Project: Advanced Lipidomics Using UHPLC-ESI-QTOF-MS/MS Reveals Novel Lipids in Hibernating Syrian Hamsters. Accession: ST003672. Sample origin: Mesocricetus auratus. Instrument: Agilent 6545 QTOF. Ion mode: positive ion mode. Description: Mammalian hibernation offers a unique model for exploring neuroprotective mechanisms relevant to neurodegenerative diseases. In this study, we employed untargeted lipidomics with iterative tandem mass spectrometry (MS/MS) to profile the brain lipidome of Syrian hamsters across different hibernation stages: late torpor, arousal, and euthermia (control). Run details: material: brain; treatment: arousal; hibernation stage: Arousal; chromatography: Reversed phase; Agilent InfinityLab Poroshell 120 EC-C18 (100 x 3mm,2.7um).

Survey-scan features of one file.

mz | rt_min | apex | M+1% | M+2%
227.024 | 4.63 | 5.0e2 | - | -
214.253 | 4.65 | 1.0e3 | - | -
728.587 | 4.65 | 9.7e2 | 47 | -
172.096 | 4.65 | 4.7e2 | - | -
824.518 | 4.67 | 1.3e3 | - | -
370.432 | 4.67 | 1.2e3 | - | -
206.913 | 4.67 | 8.3e2 | - | -
435.344 | 4.67 | 5.1e2 | - | -
593.157 | 4.68 | 1.4e3 | - | -
211.143 | 4.68 | 6.3e2 | - | -
437.354 | 4.68 | 4.9e2 | - | -
371.101 | 4.70 | 1.0e3 | - | -
281.295 | 4.70 | 5.9e2 | - | -
400.377 | 4.70 | 5.1e2 | - | -
445.120 | 4.70 | 5.0e2 | - | -
178.126 | 4.72 | 1.1e3 | - | -
934.640 | 4.73 | 1.6e3 | 56 | -
975.665 | 4.73 | 1.2e3 | - | -
684.561 | 4.73 | 1.1e3 | - | -
112.112 | 4.73 | 8.9e2 | - | -
165.137 | 4.75 | 5.0e2 | - | -
258.279 | 4.75 | 4.9e2 | - | -
166.087 | 4.75 | 4.8e2 | - | -
399.349 | 4.78 | 1.2e3 | - | -
640.535 | 4.78 | 1.0e3 | - | -
119.050 | 4.78 | 5.1e2 | - | -
595.137 | 4.80 | 8.4e2 | - | -
400.346 | 4.80 | 8.0e2 | - | -
597.514 | 4.80 | 6.6e2 | - | -
138.091 | 4.80 | 4.9e2 | - | -
297.082 | 4.82 | 8.2e2 | - | -
228.984 | 4.82 | 6.3e2 | - | -
427.386 | 4.82 | 5.0e2 | - | -
741.194 | 4.83 | 3.3e3 | - | -
742.195 | 4.83 | 2.7e3 | - | -
743.194 | 4.83 | 2.1e3 | 59 | -
371.101 | 4.83 | 1.2e3 | - | -
132.138 | 4.83 | 6.5e2 | - | -
178.132 | 4.83 | 5.8e2 | - | -
416.373 | 4.83 | 5.7e2 | - | -
